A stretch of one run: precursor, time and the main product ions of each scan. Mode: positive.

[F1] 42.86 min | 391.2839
| m/z | rel. int. |
|---|---|
| 113.0487 | 41 |
| 148.9148 | 100 |
| 166.9406 | 25 |
| 233.2291 | 1 |
| 237.1721 | 1 |
| 251.2058 | 1 |
| 261.1095 | 17 |
| 275.2344 | 1 |
| 278.1740 | 2 |
| 279.0947 | 97 |
| 279.8829 | 2 |
| 328.1581 | 2 |
| 345.2457 | 2 |
| 346.1886 | 1 |
| 349.3464 | 1 |
| 373.2525 | 8 |
| 374.2939 | 3 |
| 391.2822 | 4 |

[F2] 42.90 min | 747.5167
| m/z | rel. int. |
|---|---|
| 184.0308 | 16 |
| 185.0874 | 5 |
| 337.3361 | 7 |
| 362.2234 | 13 |
| 363.3201 | 8 |
| 364.2725 | 21 |
| 365.3091 | 11 |
| 383.3664 | 7 |
| 384.1809 | 7 |
| 435.3020 | 6 |
| 469.3463 | 6 |
| 497.3800 | 4 |
| 575.5339 | 100 |
| 576.2600 | 8 |
| 606.6720 | 6 |
| 649.6010 | 11 |
| 687.8192 | 5 |
| 729.5337 | 41 |

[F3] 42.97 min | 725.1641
| m/z | rel. int. |
|---|---|
| 184.1014 | 25 |
| 364.3715 | 27 |
| 365.3448 | 31 |
| 415.3101 | 13 |
| 542.3520 | 12 |
| 583.6261 | 16 |
| 584.4987 | 14 |
| 605.4635 | 13 |
| 627.6440 | 67 |
| 661.6173 | 33 |
| 665.5347 | 82 |
| 666.5226 | 100 |
| 679.6498 | 36 |
| 680.5460 | 23 |
| 689.4836 | 17 |
| 706.6691 | 41 |
| 707.4353 | 45 |
| 708.5670 | 26 |

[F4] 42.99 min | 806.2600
| m/z | rel. int. |
|---|---|
| 281.0307 | 39 |
| 297.0668 | 13 |
| 355.1892 | 34 |
| 357.1781 | 16 |
| 371.1812 | 35 |
| 372.2051 | 18 |
| 373.1292 | 35 |
| 429.2315 | 29 |
| 430.1544 | 20 |
| 431.1851 | 37 |
| 445.2683 | 23 |
| 446.2222 | 18 |
| 447.1484 | 20 |
| 503.2225 | 33 |
| 504.1331 | 30 |
| 505.1334 | 84 |
| 521.2091 | 19 |
| 743.2078 | 100 |

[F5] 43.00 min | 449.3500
| m/z | rel. int. |
|---|---|
| 85.0956 | 22 |
| 86.0770 | 8 |
| 99.0796 | 21 |
| 100.0827 | 10 |
| 141.0786 | 71 |
| 142.0972 | 55 |
| 143.1190 | 15 |
| 149.0229 | 3 |
| 289.1217 | 38 |
| 290.1253 | 100 |
| 291.1161 | 94 |
| 307.1847 | 3 |
| 308.1579 | 14 |
| 309.1813 | 18 |
| 313.3750 | 3 |
| 393.1456 | 2 |
| 431.4476 | 6 |
| 433.0815 | 4 |

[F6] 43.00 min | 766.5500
| m/z | rel. int. |
|---|---|
| 100.1127 | 2 |
| 107.0826 | 2 |
| 109.1012 | 3 |
| 116.1475 | 2 |
| 133.0852 | 3 |
| 184.0730 | 100 |
| 308.2987 | 2 |
| 311.2603 | 4 |
| 341.3034 | 4 |
| 500.9657 | 2 |
| 549.4865 | 41 |
| 552.7391 | 2 |
| 567.8146 | 2 |
| 625.5193 | 7 |

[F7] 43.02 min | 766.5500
| m/z | rel. int. |
|---|---|
| 184.0559 | 13 |
| 341.3497 | 4 |
| 364.3109 | 5 |
| 375.3623 | 4 |
| 382.3623 | 3 |
| 388.4040 | 4 |
| 403.3788 | 4 |
| 406.3701 | 7 |
| 437.2901 | 24 |
| 549.5541 | 100 |
| 550.5886 | 4 |
| 625.6406 | 50 |
| 703.7709 | 5 |
| 707.7367 | 4 |
| 721.6766 | 5 |
| 748.6274 | 22 |
| 749.6229 | 13 |
| 752.1541 | 4 |

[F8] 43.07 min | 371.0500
| m/z | rel. int. |
|---|---|
| 116.9680 | 15 |
| 118.9836 | 2 |
| 159.0148 | 3 |
| 161.0305 | 2 |
| 192.8973 | 2 |
| 195.0358 | 100 |
| 252.9544 | 1 |
| 266.9989 | 2 |
| 268.9496 | 9 |
| 285.0095 | 11 |
| 295.0016 | 2 |
| 310.9966 | 10 |
| 329.0072 | 11 |
| 353.0436 | 4 |
| 355.0695 | 13 |
| 371.0543 | 6 |

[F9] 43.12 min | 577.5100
| m/z | rel. int. |
|---|---|
| 163.1458 | 20 |
| 239.3000 | 46 |
| 240.2094 | 43 |
| 241.1749 | 28 |
| 246.2485 | 20 |
| 263.2519 | 53 |
| 264.2222 | 67 |
| 265.3103 | 56 |
| 281.1203 | 14 |
| 302.3413 | 20 |
| 319.3312 | 34 |
| 320.2676 | 100 |
| 321.2607 | 64 |
| 489.1920 | 15 |
| 503.5279 | 19 |
| 517.4834 | 22 |
| 559.5342 | 63 |
| 560.5832 | 22 |

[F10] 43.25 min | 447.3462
| m/z | rel. int. |
|---|---|
| 85.0937 | 15 |
| 99.0641 | 12 |
| 141.0312 | 62 |
| 148.9410 | 3 |
| 289.0403 | 100 |
| 307.1391 | 16 |

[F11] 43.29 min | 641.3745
| m/z | rel. int. |
|---|---|
| 194.9579 | 100 |
| 281.1285 | 4 |
| 341.2974 | 5 |
| 355.2488 | 5 |
| 381.3640 | 4 |
| 447.3088 | 4 |
| 456.4072 | 8 |
| 469.4750 | 6 |
| 553.5319 | 3 |
| 554.3362 | 3 |
| 577.6630 | 4 |
| 578.4709 | 6 |
| 581.4552 | 4 |
| 595.6813 | 7 |
| 596.6109 | 6 |
| 623.3900 | 21 |
| 624.3896 | 6 |
| 625.1881 | 5 |

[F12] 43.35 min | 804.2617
| m/z | rel. int. |
|---|---|
| 207.0390 | 7 |
| 223.1087 | 7 |
| 267.0565 | 8 |
| 281.0182 | 51 |
| 297.0846 | 17 |
| 341.0600 | 12 |
| 355.0438 | 46 |
| 371.0735 | 55 |
| 389.1476 | 8 |
| 429.1342 | 65 |
| 445.1369 | 54 |
| 502.3301 | 5 |
| 503.1146 | 100 |
| 519.2395 | 31 |
| 725.3699 | 4 |
| 741.0919 | 81 |
| 785.5477 | 4 |
| 786.6531 | 4 |

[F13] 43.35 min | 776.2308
| m/z | rel. int. |
|---|---|
| 223.0653 | 4 |
| 267.1115 | 2 |
| 281.1085 | 17 |
| 297.0204 | 9 |
| 299.0283 | 2 |
| 341.0782 | 4 |
| 355.0746 | 19 |
| 371.0950 | 27 |
| 389.0566 | 6 |
| 429.1662 | 28 |
| 445.1956 | 28 |
| 503.1049 | 47 |
| 519.2275 | 13 |
| 725.0808 | 3 |
| 739.4891 | 2 |
| 741.1257 | 100 |
| 742.0337 | 2 |
| 758.5945 | 2 |

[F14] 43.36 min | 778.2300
| m/z | rel. int. |
|---|---|
| 183.9855 | 27 |
| 281.0200 | 15 |
| 297.1221 | 9 |
| 357.1065 | 10 |
| 371.0840 | 17 |
| 372.1313 | 9 |
| 373.0966 | 15 |
| 429.1449 | 15 |
| 430.2043 | 8 |
| 431.1335 | 20 |
| 447.1643 | 24 |
| 503.2134 | 12 |
| 504.1158 | 8 |
| 505.0994 | 40 |
| 521.2125 | 16 |
| 637.5680 | 11 |
| 742.4865 | 27 |
| 743.2157 | 100 |

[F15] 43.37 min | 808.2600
| m/z | rel. int. |
|---|---|
| 184.0624 | 8 |
| 357.0818 | 7 |
| 371.1445 | 4 |
| 373.0954 | 9 |
| 431.1469 | 9 |
| 432.1421 | 4 |
| 447.0907 | 8 |
| 448.1387 | 4 |
| 449.0320 | 5 |
| 505.2617 | 7 |
| 506.2024 | 6 |
| 507.1057 | 11 |
| 521.2488 | 6 |
| 623.5142 | 100 |
| 667.5807 | 7 |
| 745.1783 | 25 |
| 789.6034 | 4 |
| 790.6228 | 8 |

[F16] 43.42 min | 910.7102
| m/z | rel. int. |
|---|---|
| 283.0870 | 35 |
| 357.1269 | 19 |
| 605.6405 | 19 |
| 648.5980 | 21 |
| 649.7568 | 32 |
| 650.5964 | 100 |
| 725.7128 | 40 |
| 769.6328 | 32 |
| 791.5635 | 68 |
| 823.6521 | 25 |
| 825.6587 | 33 |
| 831.6970 | 21 |
| 848.1782 | 19 |
| 849.0010 | 20 |
| 850.6814 | 21 |
| 851.6003 | 38 |
| 892.5043 | 43 |
| 893.4867 | 46 |

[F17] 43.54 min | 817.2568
| m/z | rel. int. |
|---|---|
| 184.0731 | 100 |
| 185.0766 | 10 |
| 195.0024 | 10 |
| 198.9738 | 78 |
| 213.8817 | 4 |
| 216.9866 | 5 |
| 220.9829 | 4 |
| 228.7792 | 4 |
| 261.7931 | 5 |
| 278.7534 | 4 |
| 385.0804 | 4 |
| 483.2631 | 4 |
| 541.2684 | 4 |
| 597.0980 | 4 |
| 632.5653 | 4 |
| 636.4904 | 4 |
| 783.4943 | 5 |

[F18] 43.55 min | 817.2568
| m/z | rel. int. |
|---|---|
| 184.0759 | 45 |
| 198.9624 | 21 |
| 327.2723 | 7 |
| 535.4466 | 9 |
| 599.5016 | 92 |
| 600.5050 | 76 |
| 630.4583 | 10 |
| 631.6066 | 52 |
| 632.6741 | 100 |
| 641.6475 | 17 |
| 645.4724 | 35 |
| 663.6263 | 16 |
| 743.7375 | 10 |
| 756.8839 | 10 |
| 757.6320 | 13 |
| 784.5640 | 9 |
| 798.9156 | 24 |
| 799.8480 | 19 |

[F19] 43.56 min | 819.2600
| m/z | rel. int. |
|---|---|
| 102.0554 | 9 |
| 184.0725 | 32 |
| 186.0505 | 6 |
| 195.0026 | 100 |
| 198.9741 | 34 |
| 265.2699 | 6 |
| 415.2296 | 6 |
| 442.4276 | 6 |
| 448.3358 | 7 |
| 575.5020 | 40 |
| 595.5161 | 6 |
| 601.5162 | 10 |
| 602.5211 | 41 |
| 625.5219 | 14 |
| 626.9268 | 6 |
| 647.4980 | 31 |
| 764.8988 | 6 |
| 765.3923 | 6 |

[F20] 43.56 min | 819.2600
| m/z | rel. int. |
|---|---|
| 184.1258 | 2 |
| 194.9456 | 2 |
| 463.4061 | 2 |
| 522.4591 | 2 |
| 575.5144 | 100 |
| 576.3533 | 2 |
| 601.5135 | 45 |
| 602.5267 | 56 |
| 603.3982 | 2 |
| 625.4424 | 6 |
| 633.7067 | 3 |
| 634.5759 | 10 |
| 647.5088 | 48 |
| 649.0773 | 2 |
| 665.5400 | 2 |
| 774.6515 | 4 |
| 801.0128 | 2 |
| 801.8910 | 3 |

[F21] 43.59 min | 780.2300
| m/z | rel. int. |
|---|---|
| 125.0003 | 3 |
| 129.1062 | 1 |
| 184.0730 | 100 |
| 185.0767 | 16 |
| 186.0781 | 2 |
| 198.9739 | 4 |
| 393.2996 | 2 |
| 426.2463 | 1 |
| 500.8705 | 1 |
| 563.5011 | 3 |
| 639.4958 | 1 |
| 712.8782 | 1 |
| 735.4390 | 1 |

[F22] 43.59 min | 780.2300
| m/z | rel. int. |
|---|---|
| 183.9884 | 95 |
| 184.9872 | 17 |
| 357.1221 | 7 |
| 373.1984 | 7 |
| 374.1277 | 7 |
| 447.2398 | 8 |
| 505.2317 | 8 |
| 506.1338 | 8 |
| 507.2029 | 10 |
| 521.1395 | 7 |
| 522.9578 | 11 |
| 563.5800 | 100 |
| 639.5524 | 40 |
| 721.6005 | 26 |
| 735.6223 | 17 |
| 745.2148 | 83 |
| 761.7324 | 11 |
| 762.5947 | 24 |

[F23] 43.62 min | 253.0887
| m/z | rel. int. |
|---|---|
| 59.0737 | 41 |
| 111.0574 | 4 |
| 137.0479 | 7 |
| 151.0264 | 5 |
| 153.1292 | 4 |
| 165.1279 | 6 |
| 168.9792 | 7 |
| 174.9301 | 5 |
| 189.2446 | 8 |
| 193.0273 | 23 |
| 194.9973 | 55 |
| 197.0879 | 8 |
| 207.1739 | 15 |
| 210.9932 | 78 |
| 217.1594 | 19 |
| 225.1422 | 5 |
| 235.1039 | 100 |
| 236.1245 | 6 |

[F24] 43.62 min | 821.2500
| m/z | rel. int. |
|---|---|
| 120.9660 | 19 |
| 124.0370 | 6 |
| 184.0731 | 25 |
| 195.0024 | 19 |
| 222.0135 | 100 |
| 223.0175 | 4 |
| 295.7686 | 1 |
| 313.2756 | 3 |
| 433.2332 | 4 |
| 450.9762 | 2 |
| 599.5037 | 4 |
| 600.5107 | 2 |
| 616.7157 | 2 |
| 621.4854 | 10 |
| 622.4882 | 8 |
| 627.5246 | 1 |
| 637.4743 | 3 |
| 648.5063 | 4 |

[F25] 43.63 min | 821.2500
| m/z | rel. int. |
|---|---|
| 221.9490 | 100 |
| 339.3591 | 32 |
| 575.6962 | 17 |
| 576.5753 | 61 |
| 577.5793 | 53 |
| 602.6608 | 15 |
| 603.5511 | 32 |
| 607.5865 | 17 |
| 621.5354 | 52 |
| 622.5708 | 37 |
| 626.7139 | 43 |
| 648.6377 | 92 |
| 649.6890 | 32 |
| 719.4773 | 52 |
| 720.5933 | 28 |
| 761.6696 | 30 |
| 802.5859 | 16 |
| 803.7196 | 38 |

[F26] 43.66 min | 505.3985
| m/z | rel. int. |
|---|---|
| 123.0405 | 11 |
| 169.1433 | 6 |
| 207.1818 | 5 |
| 238.1649 | 7 |
| 282.0600 | 7 |
| 283.1461 | 21 |
| 310.1469 | 6 |
| 319.2055 | 6 |
| 343.0054 | 9 |
| 380.2847 | 8 |
| 417.1667 | 18 |
| 449.4655 | 6 |
| 459.3620 | 29 |
| 460.3543 | 100 |
| 469.0283 | 5 |
| 487.5116 | 53 |
| 488.3456 | 9 |
| 489.2112 | 9 |

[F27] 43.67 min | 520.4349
| m/z | rel. int. |
|---|---|
| 155.0550 | 15 |
| 169.1041 | 15 |
| 281.1103 | 12 |
| 390.4013 | 15 |
| 415.2517 | 9 |
| 423.4855 | 9 |
| 429.2255 | 8 |
| 439.4545 | 16 |
| 447.3555 | 14 |
| 457.3538 | 16 |
| 462.3253 | 15 |
| 474.5261 | 16 |
| 475.3263 | 100 |
| 484.4517 | 27 |
| 490.8247 | 9 |
| 502.3731 | 72 |
| 503.4199 | 56 |
| 504.2211 | 35 |

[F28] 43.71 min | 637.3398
| m/z | rel. int. |
|---|---|
| 215.1040 | 3 |
| 229.0902 | 6 |
| 281.1959 | 2 |
| 285.1735 | 5 |
| 297.1103 | 16 |
| 311.2313 | 5 |
| 337.2895 | 4 |
| 353.2066 | 23 |
| 367.2523 | 13 |
| 375.1356 | 40 |
| 376.2500 | 4 |
| 385.2538 | 5 |
| 417.2372 | 4 |
| 431.2262 | 100 |
| 432.2014 | 9 |
| 525.2826 | 3 |
| 581.2994 | 40 |
| 619.4796 | 4 |

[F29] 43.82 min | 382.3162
| m/z | rel. int. |
|---|---|
| 95.0857 | 6 |
| 103.0754 | 100 |
| 121.0899 | 6 |
| 273.7361 | 5 |
| 277.2274 | 5 |
| 330.3434 | 4 |
| 382.3127 | 14 |

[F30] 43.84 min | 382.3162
| m/z | rel. int. |
|---|---|
| 103.0695 | 100 |
| 151.1581 | 1 |
| 174.1705 | 2 |
| 175.0624 | 61 |
| 228.1750 | 2 |
| 266.3346 | 1 |
| 278.2460 | 2 |
| 308.2006 | 1 |
| 322.0747 | 4 |
| 322.9354 | 2 |
| 324.2842 | 2 |
| 325.1396 | 2 |
| 337.1876 | 35 |
| 346.1332 | 3 |
| 347.2287 | 3 |
| 364.3771 | 28 |
| 365.3025 | 10 |
| 366.3124 | 1 |

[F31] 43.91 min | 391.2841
| m/z | rel. int. |
|---|---|
| 71.0926 | 14 |
| 113.0861 | 37 |
| 148.9488 | 97 |
| 166.9755 | 19 |
| 232.9479 | 2 |
| 260.9442 | 21 |
| 275.2071 | 1 |
| 279.0941 | 100 |
| 279.9033 | 1 |
| 328.1387 | 2 |
| 331.3530 | 1 |
| 345.3214 | 1 |
| 346.2291 | 2 |
| 373.3671 | 6 |
| 374.2722 | 2 |

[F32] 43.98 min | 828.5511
| m/z | rel. int. |
|---|---|
| 183.9855 | 100 |
| 385.2486 | 40 |
| 416.3095 | 7 |
| 444.2811 | 88 |
| 500.4132 | 4 |
| 518.4168 | 5 |
| 562.3644 | 11 |
| 633.5857 | 8 |
| 643.4305 | 23 |
| 669.6785 | 5 |
| 687.6245 | 7 |
| 741.4421 | 20 |
| 769.5140 | 8 |
| 770.6632 | 4 |
| 792.5574 | 4 |
| 809.5966 | 4 |
| 810.6171 | 98 |
| 811.5149 | 6 |

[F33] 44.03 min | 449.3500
| m/z | rel. int. |
|---|---|
| 85.0940 | 18 |
| 99.0931 | 13 |
| 141.0728 | 62 |
| 142.0954 | 47 |
| 143.0836 | 14 |
| 148.9774 | 6 |
| 149.9637 | 3 |
| 150.9792 | 2 |
| 289.0519 | 38 |
| 290.1028 | 87 |
| 291.0927 | 100 |
| 307.2073 | 4 |
| 308.1307 | 16 |
| 309.1367 | 20 |
| 393.0966 | 4 |
| 403.7369 | 2 |
| 404.3832 | 2 |
| 431.2531 | 12 |

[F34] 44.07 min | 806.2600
| m/z | rel. int. |
|---|---|
| 184.0252 | 49 |
| 281.0356 | 20 |
| 355.1584 | 16 |
| 373.1351 | 17 |
| 429.1951 | 17 |
| 431.0840 | 21 |
| 445.2001 | 15 |
| 447.1211 | 28 |
| 504.1882 | 26 |
| 505.1225 | 49 |
| 521.2648 | 14 |
| 620.6033 | 18 |
| 621.6030 | 82 |
| 665.4982 | 29 |
| 724.5889 | 14 |
| 743.1421 | 52 |
| 787.6248 | 31 |
| 788.6198 | 100 |

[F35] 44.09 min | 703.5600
| m/z | rel. int. |
|---|---|
| 183.9989 | 100 |
| 184.9712 | 30 |
| 186.0016 | 14 |
| 644.3907 | 1 |
| 685.6019 | 21 |
| 686.6038 | 2 |

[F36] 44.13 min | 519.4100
| m/z | rel. int. |
|---|---|
| 281.0210 | 28 |
| 305.0465 | 14 |
| 311.2740 | 9 |
| 313.2404 | 9 |
| 389.3854 | 10 |
| 415.0736 | 32 |
| 431.3902 | 11 |
| 438.3188 | 10 |
| 460.3903 | 10 |
| 461.4326 | 26 |
| 473.4356 | 10 |
| 474.3676 | 79 |
| 475.3921 | 10 |
| 476.8078 | 12 |
| 500.5262 | 33 |
| 501.4817 | 100 |
| 502.3925 | 57 |
| 503.3426 | 46 |

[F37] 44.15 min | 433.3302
| m/z | rel. int. |
|---|---|
| 85.1117 | 26 |
| 99.0828 | 14 |
| 127.0785 | 66 |
| 141.1239 | 56 |
| 148.9752 | 27 |
| 211.0083 | 6 |
| 275.1061 | 100 |
| 289.1700 | 87 |
| 293.2111 | 25 |
| 307.2202 | 21 |
| 318.9526 | 7 |
| 320.9209 | 56 |
| 322.0428 | 4 |
| 322.9344 | 38 |
| 345.1213 | 4 |
| 377.2289 | 3 |
| 415.4326 | 16 |
| 416.4461 | 3 |

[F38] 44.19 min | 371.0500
| m/z | rel. int. |
|---|---|
| 111.0927 | 2 |
| 129.0125 | 12 |
| 146.9561 | 11 |
| 194.9571 | 25 |
| 203.0791 | 2 |
| 241.1511 | 11 |
| 253.0575 | 2 |
| 259.0781 | 45 |
| 269.0527 | 4 |
| 294.9464 | 13 |
| 311.0970 | 9 |
| 313.0445 | 4 |
| 325.2555 | 3 |
| 326.2800 | 3 |
| 328.9806 | 100 |
| 352.3664 | 2 |
| 353.0767 | 21 |
| 355.0428 | 72 |

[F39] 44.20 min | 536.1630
| m/z | rel. int. |
|---|---|
| 147.0653 | 6 |
| 149.0446 | 68 |
| 167.0550 | 16 |
| 221.0837 | 15 |
| 223.0631 | 9 |
| 225.0425 | 9 |
| 237.0798 | 3 |
| 239.0944 | 5 |
| 281.0508 | 79 |
| 283.0295 | 2 |
| 299.0613 | 100 |
| 324.9862 | 2 |
| 326.9648 | 10 |
| 341.0175 | 10 |
| 344.9758 | 37 |
| 355.0701 | 3 |
| 359.0276 | 13 |
| 415.0358 | 20 |

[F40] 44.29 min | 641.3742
| m/z | rel. int. |
|---|---|
| 194.9456 | 100 |
| 341.3744 | 6 |
| 358.3567 | 5 |
| 456.4234 | 7 |
| 495.4937 | 6 |
| 496.5323 | 5 |
| 517.5204 | 65 |
| 518.4789 | 6 |
| 560.5509 | 5 |
| 578.5378 | 15 |
| 581.3003 | 7 |
| 583.5377 | 6 |
| 596.2774 | 10 |
| 599.1114 | 4 |
| 605.6651 | 4 |
| 622.6923 | 9 |
| 623.4545 | 18 |
| 624.3660 | 13 |

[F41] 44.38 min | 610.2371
| m/z | rel. int. |
|---|---|
| 104.1071 | 38 |
| 105.1104 | 8 |
| 149.0447 | 14 |
| 167.0556 | 4 |
| 184.0732 | 83 |
| 185.0769 | 16 |
| 221.0840 | 31 |
| 239.0949 | 13 |
| 266.9986 | 4 |
| 281.0510 | 13 |
| 285.0096 | 28 |
| 299.0616 | 18 |
| 344.9769 | 4 |
| 355.0698 | 100 |
| 400.9835 | 9 |
| 415.0362 | 11 |
| 418.9951 | 7 |
| 591.4564 | 8 |

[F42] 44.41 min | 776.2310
| m/z | rel. int. |
|---|---|
| 183.9818 | 47 |
| 280.9464 | 16 |
| 297.0789 | 6 |
| 341.0889 | 6 |
| 355.1226 | 16 |
| 371.0894 | 22 |
| 429.0229 | 24 |
| 445.0626 | 31 |
| 503.1549 | 48 |
| 519.1329 | 17 |
| 591.6765 | 17 |
| 635.6600 | 12 |
| 716.4895 | 7 |
| 717.4921 | 26 |
| 740.4242 | 26 |
| 741.1710 | 100 |
| 757.6494 | 11 |
| 758.5433 | 35 |

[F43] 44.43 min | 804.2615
| m/z | rel. int. |
|---|---|
| 183.9949 | 56 |
| 281.0066 | 45 |
| 296.9874 | 21 |
| 341.0989 | 20 |
| 355.0461 | 48 |
| 371.0647 | 60 |
| 429.0573 | 65 |
| 444.3546 | 17 |
| 445.0909 | 57 |
| 503.0788 | 100 |
| 519.1885 | 27 |
| 609.5657 | 17 |
| 619.6442 | 68 |
| 663.5577 | 45 |
| 741.2233 | 71 |
| 745.6393 | 25 |
| 785.7560 | 15 |
| 786.6335 | 60 |

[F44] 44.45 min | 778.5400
| m/z | rel. int. |
|---|---|
| 184.0389 | 27 |
| 203.2326 | 1 |
| 269.2777 | 2 |
| 320.2781 | 1 |
| 359.3765 | 3 |
| 361.2806 | 43 |
| 390.3448 | 5 |
| 418.3110 | 100 |
| 419.1591 | 4 |
| 420.2192 | 3 |
| 492.4420 | 4 |
| 505.1959 | 2 |
| 538.3774 | 6 |
| 583.5751 | 8 |
| 637.5775 | 2 |
| 743.0587 | 8 |
| 760.5726 | 63 |
| 761.7177 | 1 |

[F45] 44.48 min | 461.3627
| m/z | rel. int. |
|---|---|
| 83.0733 | 14 |
| 85.0735 | 37 |
| 99.1255 | 50 |
| 141.0918 | 100 |
| 149.0042 | 13 |
| 155.0977 | 64 |
| 155.8028 | 2 |
| 167.0124 | 8 |
| 288.0171 | 5 |
| 289.0958 | 95 |
| 289.8510 | 3 |
| 303.1856 | 70 |
| 307.1720 | 82 |
| 321.1492 | 88 |
| 401.3723 | 2 |
| 416.4652 | 3 |
| 429.4167 | 2 |
| 443.3555 | 5 |

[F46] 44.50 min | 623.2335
| m/z | rel. int. |
|---|---|
| 239.2177 | 17 |
| 313.3274 | 43 |
| 337.2921 | 37 |
| 367.3308 | 22 |
| 371.1687 | 33 |
| 372.1365 | 39 |
| 511.3256 | 22 |
| 525.3376 | 17 |
| 535.1124 | 24 |
| 563.2781 | 30 |
| 565.5379 | 42 |
| 566.4024 | 21 |
| 567.3124 | 100 |
| 577.6186 | 59 |
| 578.5806 | 43 |
| 605.0157 | 57 |
| 605.6694 | 58 |
| 606.3851 | 21 |

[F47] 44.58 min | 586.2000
| m/z | rel. int. |
|---|---|
| 163.0603 | 1 |
| 165.0569 | 1 |
| 227.0413 | 1 |
| 237.0790 | 73 |
| 238.0797 | 40 |
| 239.0757 | 100 |
| 240.0769 | 27 |
| 241.0722 | 19 |
| 311.0968 | 2 |
| 312.0981 | 3 |
| 313.0952 | 10 |
| 314.0984 | 2 |
| 315.0936 | 3 |
| 357.0659 | 1 |
| 416.3017 | 1 |
| 482.7336 | 1 |

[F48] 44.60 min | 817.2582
| m/z | rel. int. |
|---|---|
| 124.9997 | 2 |
| 176.9926 | 2 |
| 183.1228 | 1 |
| 184.0731 | 100 |
| 185.0765 | 9 |
| 186.0776 | 2 |
| 195.0024 | 6 |
| 198.9738 | 41 |
| 216.9831 | 2 |
| 266.2856 | 2 |
| 331.3547 | 2 |
| 351.2249 | 1 |
| 457.4247 | 1 |
| 484.1096 | 1 |
| 539.2703 | 3 |
| 561.2590 | 3 |
| 596.7878 | 1 |
| 743.4681 | 2 |

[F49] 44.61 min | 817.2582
| m/z | rel. int. |
|---|---|
| 183.9827 | 39 |
| 198.9518 | 10 |
| 219.1796 | 10 |
| 470.3134 | 7 |
| 526.3079 | 14 |
| 599.5446 | 26 |
| 600.6195 | 26 |
| 630.6852 | 10 |
| 631.6022 | 33 |
| 632.5637 | 100 |
| 645.4287 | 15 |
| 688.3688 | 47 |
| 701.5183 | 8 |
| 744.5052 | 7 |
| 757.5524 | 11 |
| 772.6469 | 12 |
| 798.5458 | 22 |
| 799.5883 | 29 |

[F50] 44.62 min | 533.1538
| m/z | rel. int. |
|---|---|
| 106.8589 | 5 |
| 163.0605 | 10 |
| 221.0847 | 8 |
| 225.0428 | 14 |
| 237.0790 | 100 |
| 239.0976 | 6 |
| 241.0382 | 5 |
| 311.0977 | 42 |
| 311.1566 | 5 |
| 334.1772 | 4 |
| 339.0575 | 8 |
| 359.0284 | 8 |
| 359.9923 | 4 |
| 376.1773 | 6 |

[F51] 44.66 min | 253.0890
| m/z | rel. int. |
|---|---|
| 59.0693 | 34 |
| 137.0331 | 3 |
| 139.1238 | 5 |
| 151.0762 | 4 |
| 153.1380 | 4 |
| 165.1180 | 3 |
| 169.1048 | 7 |
| 176.9749 | 6 |
| 179.1114 | 4 |
| 192.9687 | 23 |
| 194.1725 | 4 |
| 195.0613 | 53 |
| 197.1544 | 9 |
| 207.1935 | 10 |
| 210.9639 | 100 |
| 217.1023 | 20 |
| 235.1299 | 82 |
| 236.0677 | 9 |

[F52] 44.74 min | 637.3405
| m/z | rel. int. |
|---|---|
| 255.0405 | 1 |
| 281.1117 | 3 |
| 311.1178 | 5 |
| 315.1019 | 2 |
| 319.0136 | 2 |
| 337.1902 | 4 |
| 353.1788 | 6 |
| 367.1919 | 13 |
| 371.2769 | 2 |
| 375.1018 | 43 |
| 376.0589 | 2 |
| 385.2308 | 4 |
| 417.1561 | 4 |
| 431.1743 | 100 |
| 432.2061 | 4 |
| 581.2599 | 13 |
| 605.3894 | 2 |
| 619.4375 | 2 |

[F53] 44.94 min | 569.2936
| m/z | rel. int. |
|---|---|
| 345.0434 | 1 |
| 401.1065 | 19 |
| 457.1691 | 100 |
| 513.2308 | 12 |

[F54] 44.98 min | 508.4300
| m/z | rel. int. |
|---|---|
| 307.1317 | 4 |
| 445.2830 | 11 |
| 461.6848 | 1 |
| 462.4077 | 17 |
| 463.3546 | 100 |
| 463.9556 | 3 |
| 490.3535 | 3 |
| 491.3449 | 1 |

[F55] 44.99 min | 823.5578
| m/z | rel. int. |
|---|---|
| 95.0861 | 3 |
| 104.1071 | 30 |
| 120.9659 | 10 |
| 124.0370 | 3 |
| 125.0000 | 5 |
| 146.9819 | 6 |
| 184.0731 | 100 |
| 185.0769 | 8 |
| 222.0134 | 17 |
| 246.9059 | 4 |
| 284.7756 | 2 |
| 305.9805 | 71 |
| 341.3065 | 4 |
| 386.1617 | 2 |
| 461.2491 | 2 |
| 581.2618 | 2 |
| 646.4551 | 8 |
| 650.5106 | 2 |

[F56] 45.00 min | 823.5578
| m/z | rel. int. |
|---|---|
| 184.1114 | 22 |
| 221.9387 | 18 |
| 305.9709 | 73 |
| 341.3450 | 12 |
| 385.2303 | 17 |
| 628.7119 | 30 |
| 637.5657 | 14 |
| 638.6642 | 45 |
| 651.6986 | 8 |
| 705.7218 | 18 |
| 721.5627 | 8 |
| 763.5278 | 12 |
| 764.6649 | 31 |
| 765.6887 | 11 |
| 778.4928 | 25 |
| 787.5432 | 26 |
| 805.5432 | 100 |
| 806.4780 | 33 |

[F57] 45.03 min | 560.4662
| m/z | rel. int. |
|---|---|
| 123.0481 | 10 |
| 251.1640 | 8 |
| 267.2160 | 6 |
| 279.3356 | 9 |
| 351.3661 | 7 |
| 419.3530 | 8 |
| 420.1857 | 7 |
| 429.0992 | 7 |
| 455.7340 | 6 |
| 461.3158 | 100 |
| 479.4854 | 9 |
| 497.2215 | 29 |
| 500.3126 | 15 |
| 503.5766 | 9 |
| 514.7110 | 8 |
| 515.3824 | 38 |
| 542.3969 | 40 |
| 543.4983 | 25 |

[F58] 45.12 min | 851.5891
| m/z | rel. int. |
|---|---|
| 311.2397 | 2 |
| 324.2507 | 26 |
| 324.8893 | 2 |
| 385.2561 | 19 |
| 465.3290 | 3 |
| 496.3322 | 5 |
| 566.2700 | 24 |
| 567.0924 | 1 |
| 607.5233 | 100 |
| 608.5004 | 2 |
| 666.6515 | 2 |
| 788.5826 | 3 |
| 791.5677 | 1 |
| 792.6924 | 3 |
| 793.6349 | 1 |
| 805.4690 | 2 |
| 806.5146 | 26 |
| 833.6655 | 3 |

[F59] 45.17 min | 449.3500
| m/z | rel. int. |
|---|---|
| 85.1185 | 23 |
| 86.0626 | 10 |
| 99.0874 | 16 |
| 141.0390 | 65 |
| 142.0485 | 45 |
| 143.0994 | 12 |
| 149.0009 | 11 |
| 150.0067 | 7 |
| 289.0816 | 44 |
| 290.1036 | 100 |
| 291.0806 | 92 |
| 307.1296 | 7 |
| 308.1536 | 15 |
| 309.1330 | 23 |
| 393.0242 | 8 |
| 404.1281 | 11 |
| 431.3543 | 24 |
| 433.1791 | 7 |

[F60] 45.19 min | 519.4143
| m/z | rel. int. |
|---|---|
| 281.1358 | 21 |
| 305.3132 | 8 |
| 341.2061 | 12 |
| 415.0971 | 59 |
| 416.0994 | 35 |
| 429.1165 | 17 |
| 431.0817 | 13 |
| 445.3387 | 12 |
| 455.5179 | 12 |
| 459.2136 | 22 |
| 461.1630 | 13 |
| 473.3947 | 11 |
| 474.4166 | 60 |
| 483.5794 | 17 |
| 485.5591 | 9 |
| 500.6061 | 30 |
| 501.5837 | 100 |
| 502.9985 | 80 |

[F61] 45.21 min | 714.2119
| m/z | rel. int. |
|---|---|
| 154.9113 | 30 |
| 210.9936 | 36 |
| 247.2346 | 15 |
| 265.1504 | 39 |
| 303.2303 | 18 |
| 355.0015 | 42 |
| 371.0509 | 51 |
| 375.1783 | 60 |
| 376.2065 | 18 |
| 393.1882 | 66 |
| 394.2633 | 12 |
| 401.2154 | 24 |
| 402.2409 | 11 |
| 419.2864 | 14 |
| 449.3117 | 31 |
| 577.4966 | 100 |
| 578.6108 | 46 |
| 669.4131 | 34 |

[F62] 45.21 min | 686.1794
| m/z | rel. int. |
|---|---|
| 149.0444 | 11 |
| 184.0730 | 8 |
| 221.0840 | 12 |
| 223.0638 | 23 |
| 225.0428 | 18 |
| 281.0506 | 19 |
| 285.0091 | 29 |
| 299.0617 | 23 |
| 341.0175 | 19 |
| 342.0175 | 6 |
| 343.0155 | 15 |
| 355.0696 | 100 |
| 357.0678 | 13 |
| 359.0285 | 29 |
| 360.0292 | 9 |
| 361.0258 | 22 |
| 429.0895 | 9 |
| 431.0863 | 8 |

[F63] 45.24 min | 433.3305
| m/z | rel. int. |
|---|---|
| 98.9842 | 100 |
| 104.9927 | 1 |
| 109.1019 | 2 |
| 149.0232 | 32 |
| 149.0448 | 1 |
| 153.0073 | 1 |
| 186.9945 | 1 |
| 208.9529 | 15 |
| 210.9500 | 19 |
| 212.9471 | 2 |
| 238.9995 | 3 |
| 282.2401 | 1 |
| 313.2756 | 2 |
| 320.9182 | 2 |
| 363.0239 | 1 |

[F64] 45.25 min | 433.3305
| m/z | rel. int. |
|---|---|
| 85.1081 | 30 |
| 127.0222 | 63 |
| 141.0873 | 67 |
| 148.9511 | 19 |
| 208.9704 | 5 |
| 210.9226 | 4 |
| 275.0752 | 100 |
| 289.1167 | 78 |
| 293.1571 | 28 |
| 307.2092 | 31 |
| 318.8428 | 5 |
| 320.8783 | 46 |
| 321.8492 | 3 |
| 322.8872 | 38 |
| 345.0951 | 6 |
| 388.1633 | 3 |
| 415.2472 | 18 |
| 416.2283 | 6 |

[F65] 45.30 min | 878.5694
| m/z | rel. int. |
|---|---|
| 183.9851 | 100 |
| 184.7970 | 2 |
| 540.3238 | 2 |
| 550.2830 | 6 |
| 568.4139 | 3 |
| 577.7035 | 2 |
| 594.3735 | 2 |
| 671.6142 | 3 |
| 693.5597 | 13 |
| 742.5112 | 1 |
| 757.6616 | 1 |
| 791.5842 | 31 |
| 792.5459 | 2 |
| 793.6250 | 7 |
| 818.6392 | 2 |
| 820.6626 | 4 |
| 846.7399 | 1 |
| 860.6140 | 6 |

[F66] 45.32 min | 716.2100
| m/z | rel. int. |
|---|---|
| 91.9865 | 2 |
| 104.1084 | 3 |
| 109.1018 | 3 |
| 124.9998 | 3 |
| 146.9901 | 2 |
| 155.0101 | 18 |
| 157.0142 | 3 |
| 164.1529 | 2 |
| 184.0730 | 100 |
| 211.0346 | 7 |
| 214.0458 | 3 |
| 288.9474 | 3 |
| 377.2231 | 3 |
| 457.4403 | 3 |
| 512.5214 | 3 |
| 568.6812 | 3 |

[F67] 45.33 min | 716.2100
| m/z | rel. int. |
|---|---|
| 184.0104 | 100 |
| 353.3507 | 8 |
| 355.0735 | 26 |
| 356.1173 | 14 |
| 357.0293 | 38 |
| 371.1816 | 26 |
| 372.1655 | 30 |
| 373.1863 | 40 |
| 395.4400 | 8 |
| 575.5936 | 6 |
| 579.6061 | 17 |
| 584.5754 | 7 |
| 609.3766 | 8 |
| 656.6075 | 11 |
| 657.4587 | 11 |
| 658.4595 | 7 |
| 698.5706 | 13 |
| 699.6063 | 7 |

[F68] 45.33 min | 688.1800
| m/z | rel. int. |
|---|---|
| 149.0453 | 11 |
| 184.0733 | 14 |
| 223.0636 | 30 |
| 225.0453 | 13 |
| 281.0513 | 22 |
| 283.0475 | 15 |
| 285.0087 | 33 |
| 286.0106 | 10 |
| 287.0067 | 23 |
| 299.0604 | 26 |
| 301.0584 | 21 |
| 343.0161 | 10 |
| 355.0693 | 83 |
| 356.0711 | 43 |
| 357.0674 | 100 |
| 359.0272 | 12 |
| 361.0246 | 14 |
| 431.0862 | 13 |

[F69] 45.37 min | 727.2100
| m/z | rel. int. |
|---|---|
| 95.0856 | 3 |
| 109.1013 | 2 |
| 123.1161 | 2 |
| 146.9817 | 100 |
| 147.9846 | 3 |
| 184.0732 | 12 |
| 211.2066 | 2 |
| 216.1013 | 1 |
| 237.2201 | 2 |
| 281.1088 | 1 |
| 413.2065 | 2 |
| 439.2241 | 3 |
| 521.4562 | 20 |
| 522.4592 | 23 |
| 543.4374 | 26 |
| 544.4400 | 22 |
| 667.4247 | 2 |
| 668.4401 | 4 |

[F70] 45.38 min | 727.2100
| m/z | rel. int. |
|---|---|
| 183.9923 | 3 |
| 521.5584 | 1 |
| 543.4678 | 14 |
| 544.4783 | 11 |
| 629.5480 | 6 |
| 667.4608 | 100 |
| 668.4539 | 64 |
| 669.4047 | 3 |
| 682.5104 | 4 |
| 709.5895 | 1 |

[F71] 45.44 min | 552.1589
| m/z | rel. int. |
|---|---|
| 237.0986 | 100 |
| 239.1485 | 1 |
| 503.1202 | 23 |
| 507.5119 | 2 |
| 533.6522 | 3 |
| 534.9531 | 21 |

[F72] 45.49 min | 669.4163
| m/z | rel. int. |
|---|---|
| 416.1194 | 11 |
| 431.0902 | 19 |
| 432.0804 | 39 |
| 503.1586 | 18 |
| 504.0589 | 69 |
| 522.1528 | 12 |
| 545.4926 | 18 |
| 562.9728 | 16 |
| 564.1220 | 100 |
| 571.5853 | 12 |
| 605.5997 | 8 |
| 606.5382 | 19 |
| 609.3250 | 10 |
| 611.4050 | 14 |
| 613.3237 | 27 |
| 624.4119 | 25 |
| 650.8672 | 13 |
| 651.6016 | 28 |

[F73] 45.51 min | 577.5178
| m/z | rel. int. |
|---|---|
| 123.1046 | 4 |
| 135.0672 | 9 |
| 137.1064 | 6 |
| 149.1387 | 7 |
| 151.1017 | 5 |
| 163.0542 | 4 |
| 165.1880 | 6 |
| 221.1938 | 5 |
| 239.1463 | 42 |
| 247.2281 | 24 |
| 265.1850 | 100 |
| 266.0562 | 4 |
| 321.3170 | 19 |
| 423.0568 | 6 |
| 503.5402 | 16 |
| 521.4590 | 5 |
| 559.4596 | 19 |
| 560.5093 | 5 |

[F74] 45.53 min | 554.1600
| m/z | rel. int. |
|---|---|
| 94.8820 | 2 |
| 208.0881 | 2 |
| 237.0790 | 100 |
| 238.0797 | 31 |
| 239.0758 | 58 |
| 250.1090 | 2 |
| 299.0633 | 3 |
| 342.7595 | 2 |
| 361.2118 | 2 |
| 383.4145 | 2 |
| 386.2986 | 2 |
| 472.8212 | 2 |

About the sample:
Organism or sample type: Mus musculus
Mass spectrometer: LTQ Orbitrap Velos
Method: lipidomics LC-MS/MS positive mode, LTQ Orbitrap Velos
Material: lung
Time: 2 days
Data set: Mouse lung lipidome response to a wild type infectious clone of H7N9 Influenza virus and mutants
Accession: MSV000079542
